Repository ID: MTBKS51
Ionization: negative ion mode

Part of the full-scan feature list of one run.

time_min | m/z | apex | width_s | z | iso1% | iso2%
0.78 | 968.566 | 2.9e2 | 3 | 1 | 23 | -
0.78 | 280.909 | 2.3e2 | 3 | - | - | -
0.78 | 1136.495 | 2.0e2 | 3 | - | - | -
0.78 | 364.868 | 1.9e2 | 4 | - | - | -
0.78 | 1220.461 | 1.9e2 | 4 | - | - | -
0.78 | 1390.392 | 1.8e2 | 4 | - | - | -
0.78 | 784.669 | 1.7e2 | 3 | - | - | -
0.78 | 616.751 | 1.6e2 | 3 | - | - | -
0.78 | 448.830 | 1.6e2 | 3 | - | - | -
0.78 | 804.651 | 1.4e2 | 3 | - | - | -
0.78 | 1558.309 | 1.3e2 | 4 | - | - | -
0.78 | 1374.408 | 8.2e1 | 3 | - | - | -
0.78 | 1120.519 | 7.5e1 | 3 | - | - | -
0.78 | 534.788 | 6.9e1 | 3 | - | - | -
0.78 | 1204.484 | 6.8e1 | 2 | - | - | -
0.78 | 382.968 | 6.7e1 | 2 | - | - | -
0.78 | 1340.419 | 5.9e1 | 3 | - | - | -
0.79 | 296.879 | 1.4e3 | 4 | 1 | 5 | 25
0.79 | 380.839 | 1.1e3 | 4 | - | - | -
0.79 | 548.761 | 8.7e2 | 4 | 1 | 9 | 48
0.79 | 464.801 | 8.3e2 | 4 | 1 | 9 | 41
0.79 | 716.683 | 6.0e2 | 3 | 1 | 12 | 62
0.79 | 800.645 | 5.5e2 | 4 | 1 | 13 | 79
0.79 | 884.607 | 3.9e2 | 4 | - | - | -
0.79 | 382.841 | 3.9e2 | 4 | - | - | -
0.79 | 112.985 | 2.9e2 | 4 | - | - | -
0.79 | 1138.500 | 2.6e2 | 3 | - | - | -
0.79 | 1052.526 | 2.4e2 | 4 | - | - | -
0.79 | 1304.420 | 1.4e2 | 3 | - | - | -
0.79 | 1642.268 | 1.2e2 | 4 | - | - | -
0.79 | 196.947 | 1.1e2 | 4 | - | - | -
0.79 | 636.720 | 1.0e2 | 2 | - | - | -
0.79 | 1307.414 | 8.8e1 | 2 | - | - | -
0.79 | 1223.457 | 8.3e1 | 4 | - | - | -
0.79 | 1391.377 | 8.1e1 | 3 | - | - | -
0.79 | 1038.554 | 7.5e1 | 3 | - | - | -
0.79 | 1626.295 | 6.2e1 | 3 | - | - | -
0.79 | 806.601 | 8.4e2 | 2 | - | - | -
0.79 | 808.602 | 6.1e2 | 2 | - | - | -
0.79 | 638.682 | 5.7e2 | 2 | - | - | -
0.79 | 722.641 | 5.3e2 | 2 | - | - | -
0.79 | 892.567 | 5.0e2 | 2 | - | - | -
0.79 | 974.526 | 3.9e2 | 2 | - | - | -
0.79 | 724.641 | 3.6e2 | 2 | - | - | -
0.79 | 976.528 | 3.2e2 | 2 | - | - | -
0.79 | 888.603 | 1.1e2 | 4 | - | - | -
0.79 | 1434.364 | 6.5e1 | 3 | - | - | -
0.80 | 128.956 | 2.6e3 | 4 | - | - | -
0.80 | 302.838 | 5.1e2 | 2 | - | - | -
0.80 | 212.919 | 5.0e2 | 4 | - | - | -
0.80 | 386.798 | 4.7e2 | 2 | - | - | -
0.80 | 470.759 | 4.6e2 | 3 | - | - | -
0.80 | 554.719 | 4.3e2 | 2 | - | - | -
0.80 | 218.876 | 3.3e2 | 2 | - | - | -
0.80 | 130.958 | 2.6e2 | 4 | - | - | -
0.80 | 472.758 | 2.3e2 | 2 | - | - | -
0.80 | 792.627 | 1.3e2 | 2 | - | - | -
0.80 | 876.583 | 1.2e2 | 2 | - | - | -
0.80 | 958.549 | 9.4e1 | 2 | - | - | -
0.80 | 1128.480 | 7.4e1 | 2 | - | - | -
0.80 | 129.963 | 6.7e1 | 4 | - | - | -
0.80 | 1294.399 | 5.9e1 | 2 | - | - | -
0.81 | 1134.456 | 7.1e1 | 3 | - | - | -
0.82 | 173.103 | 3.5e2 | 3 | - | - | -
0.82 | 257.066 | 2.1e2 | 2 | - | - | -
0.83 | 104.033 | 8.0e2 | 2 | - | - | -
0.83 | 131.045 | 4.5e2 | 2 | - | - | -
0.84 | 333.061 | 1.8e2 | 3 | - | - | -
0.84 | 127.049 | 1.7e2 | 2 | - | - | -
0.85 | 162.937 | 2.0e3 | 2 | - | - | -
0.85 | 245.043 | 2.2e2 | 4 | - | - | -
0.85 | 128.036 | 9.4e1 | 3 | - | - | -
0.85 | 740.630 | 9.7e1 | 2 | - | - | -
0.85 | 437.772 | 9.7e1 | 2 | - | - | -
0.85 | 259.021 | 8.7e1 | 6 | - | - | -
0.88 | 165.039 | 6.3e1 | 3 | - | - | -
0.90 | 135.028 | 6.5e1 | 3 | - | - | -
0.91 | 316.742 | 2.1e2 | 3 | - | - | -
0.92 | 603.002 | 1.1e2 | 7 | - | - | -
0.94 | 565.044 | 5.4e2 | 15 | 1 | 18 | -
0.94 | 262.056 | 1.8e2 | 4 | - | - | -
0.94 | 232.886 | 1.1e2 | 4 | - | - | -
0.95 | 439.078 | 7.5e2 | 4 | 1 | 14 | -
0.95 | 566.154 | 4.2e2 | 4 | - | - | -
0.95 | 194.929 | 1.6e2 | 5 | - | - | -
0.95 | 606.071 | 1.1e2 | 5 | - | - | -
0.95 | 683.216 | 9.0e1 | 2 | - | - | -
0.95 | 524.976 | 6.3e1 | 4 | - | - | -
0.96 | 718.146 | 2.2e3 | 2 | 1 | 31 | -
0.96 | 799.063 | 2.0e3 | 2 | 1 | 27 | 27
0.96 | 377.031 | 1.9e3 | 2 | - | - | -
0.96 | 378.031 | 1.7e3 | 2 | - | - | -
0.96 | 423.030 | 1.6e3 | 3 | - | - | -
0.96 | 424.021 | 1.6e3 | 3 | - | - | -
0.96 | 791.032 | 1.3e3 | 3 | 1 | 26 | 31
0.96 | 880.202 | 1.1e3 | 2 | 1 | 32 | -
0.96 | 764.138 | 8.1e2 | 2 | 1 | 32 | -
0.96 | 341.105 | 7.8e2 | 3 | 1 | 18 | -
0.96 | 845.054 | 7.6e2 | 2 | 1 | 29 | -
0.96 | 753.081 | 5.6e2 | 2 | - | - | -
